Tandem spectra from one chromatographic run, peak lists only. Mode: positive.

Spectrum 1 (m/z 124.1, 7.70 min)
83.1 53
116.0 40
117.0 51
124.1 999

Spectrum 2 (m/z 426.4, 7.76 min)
80.9 173
82.7 128
117.4 100
123.1 115
138.1 140
184.1 179
184.9 100
240.3 121
242.3 282
247.0 94
380.4 134
408.4 999
409.4 255
426.4 644

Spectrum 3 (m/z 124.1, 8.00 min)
101.9 13
124.0 21
124.0 24
124.1 999

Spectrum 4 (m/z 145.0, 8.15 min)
104.0 75
117.0 109
118.0 124
122.0 999
124.0 55
132.0 60
145.0 66

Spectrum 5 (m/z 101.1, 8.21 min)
98.0 51
98.5 51
101.1 999

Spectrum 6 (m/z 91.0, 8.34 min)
79.0 430
88.0 999
89.0 522

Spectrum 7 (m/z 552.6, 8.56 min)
121.1 41
180.9 54
184.9 72
190.2 55
256.2 41
282.3 64
298.3 86
300.3 48
308.8 48
342.8 45
384.7 58
550.6 999
551.0 42
552.6 86

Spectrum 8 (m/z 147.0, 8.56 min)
106.0 61
123.0 65
124.0 999
134.0 99
147.0 241
147.1 56

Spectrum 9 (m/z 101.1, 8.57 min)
83.1 42
88.0 58
88.5 64
98.0 137
101.1 999

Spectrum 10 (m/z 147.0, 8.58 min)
104.0 50
121.0 45
122.0 55
123.0 91
124.0 999
130.0 48
130.1 68
131.1 50
132.0 63
134.0 73
147.0 257
147.1 60

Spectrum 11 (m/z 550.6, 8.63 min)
107.0 37
132.1 39
146.6 53
159.0 47
190.9 69
204.2 40
216.9 46
282.3 37
298.3 105
299.4 67
390.7 41
475.7 41
539.4 36
550.6 999

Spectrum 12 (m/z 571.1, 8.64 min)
133.1 80
184.9 82
241.0 92
300.3 196
342.8 92
354.8 92
379.8 102
410.8 109
547.4 82
568.6 482
569.4 95
570.7 861
571.1 999
571.4 543

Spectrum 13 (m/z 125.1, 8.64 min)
78.2 47
84.1 49
116.0 103
117.0 131
120.0 47
125.1 999

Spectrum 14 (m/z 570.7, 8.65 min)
184.9 66
201.0 62
208.9 66
226.9 62
265.2 62
300.3 320
350.2 68
382.8 81
553.4 70
568.6 463
570.4 155
570.6 85
570.7 951
571.1 999

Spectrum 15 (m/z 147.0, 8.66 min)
123.0 80
124.0 999
125.0 53
134.0 122
135.0 94
147.0 425
147.1 78

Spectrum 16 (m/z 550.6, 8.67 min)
118.1 29
175.1 68
184.9 71
190.9 29
296.3 41
298.3 64
299.3 27
330.9 27
355.0 29
384.7 101
507.0 29
548.4 41
550.5 50
550.6 999

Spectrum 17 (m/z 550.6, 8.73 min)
80.9 43
140.1 31
285.8 33
298.4 117
301.2 39
329.3 33
350.5 34
369.1 33
402.3 32
547.4 68
547.5 75
550.5 38
550.6 999
550.7 42

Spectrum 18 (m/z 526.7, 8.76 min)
80.9 89
146.6 136
159.0 95
162.9 130
190.9 999
191.9 191
192.0 99
208.9 225
210.9 95
226.9 136
324.8 112
325.8 157
524.3 167
524.6 147

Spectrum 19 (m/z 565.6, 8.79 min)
226.9 83
227.0 144
282.3 999
283.3 159
284.8 106
299.3 83
300.3 194
310.3 590
311.3 161
327.3 164
352.8 98
562.3 101
563.4 126
565.6 562

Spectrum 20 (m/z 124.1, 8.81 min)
74.9 10
83.1 16
107.1 13
116.0 9
117.0 16
124.0 7
124.1 999

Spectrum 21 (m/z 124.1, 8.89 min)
83.1 26
84.0 5
124.0 46
124.0 10
124.1 999

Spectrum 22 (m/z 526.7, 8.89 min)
162.9 115
184.9 130
190.9 999
191.9 190
208.9 240
320.9 104
323.8 89
342.8 117
420.3 78
446.7 83
492.1 83
523.6 185
524.6 120
524.8 78

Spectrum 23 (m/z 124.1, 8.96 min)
83.1 18
84.0 8
116.0 6
117.0 9
124.0 49
124.0 8
124.1 999

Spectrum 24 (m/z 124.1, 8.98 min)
112.9 7
116.0 8
124.0 39
124.1 999

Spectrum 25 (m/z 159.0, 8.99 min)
75.1 49
91.0 999
116.0 114
118.0 93
118.1 57
136.0 67
159.0 54
159.1 59

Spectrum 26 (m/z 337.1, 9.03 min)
159.0 124
169.0 111
196.9 92
201.9 55
233.1 53
268.1 58
337.1 999

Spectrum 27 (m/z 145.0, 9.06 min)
122.0 999
132.0 112
145.0 214

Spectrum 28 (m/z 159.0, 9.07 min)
91.0 999
118.0 91
136.0 78
159.1 50
159.2 63

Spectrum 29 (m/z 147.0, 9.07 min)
122.0 75
124.0 999
134.0 141
146.9 43
147.0 304

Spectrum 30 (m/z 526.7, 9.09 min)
159.0 228
177.1 95
184.9 122
190.9 999
208.9 144
217.1 84
275.9 81
306.0 71
322.8 90
351.0 68
482.8 81
487.0 68
504.1 90
524.8 84

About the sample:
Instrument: impact
Run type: blank
Method: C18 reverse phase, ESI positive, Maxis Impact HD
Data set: Malawi Legume Study
Repository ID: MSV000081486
